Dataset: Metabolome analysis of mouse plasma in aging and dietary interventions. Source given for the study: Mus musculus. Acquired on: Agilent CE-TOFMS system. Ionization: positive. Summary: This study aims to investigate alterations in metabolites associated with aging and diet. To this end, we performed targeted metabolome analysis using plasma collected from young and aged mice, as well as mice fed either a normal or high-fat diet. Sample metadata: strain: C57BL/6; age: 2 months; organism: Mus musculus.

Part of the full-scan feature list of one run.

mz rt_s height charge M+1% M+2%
107.073 1205 3.9e3 - - -
116.986 1207 4.8e3 - - -
68.998 1208 6.0e3 - - -
165.063 1209 4.5e3 - - -
153.030 1209 6.8e3 - - -
68.021 1209 4.3e3 - - -
66.573 1211 4.8e3 - - -
66.794 1213 3.8e3 - - -
311.254 1213 5.1e3 - - -
87.078 1213 2.9e3 - - -
66.615 1215 4.7e3 - - -
66.033 1215 9.1e3 - - -
425.213 1217 7.0e3 - - -
66.738 1217 4.1e3 - - -
162.995 1217 3.2e3 - - -
66.296 1217 7.2e3 - - -
116.986 1217 4.3e3 - - -
87.082 1217 2.8e3 - - -
267.228 1217 2.6e3 - - -
67.223 1218 3.0e3 - - -
385.291 1218 2.8e3 - - -
413.331 1219 3.5e3 - - -
83.149 1220 2.9e3 - - -
66.324 1221 6.9e3 - - -
151.089 1221 4.4e3 - - -
67.021 1222 3.5e3 - - -
68.021 1223 4.2e3 - - -
67.196 1223 3.3e3 - - -
66.408 1225 6.0e3 - - -
64.017 1225 4.0e3 - - -
66.907 1226 3.5e3 - - -
153.035 1227 6.5e3 - - -
134.997 1227 5.7e3 - - -
151.095 1227 4.0e3 - - -
68.071 1227 2.7e3 - - -
65.818 1229 1.2e4 - - -
97.171 1229 4.1e3 - - -
297.239 1231 3.0e3 - - -
151.089 1232 4.0e3 - - -
83.149 1233 2.8e3 - - -
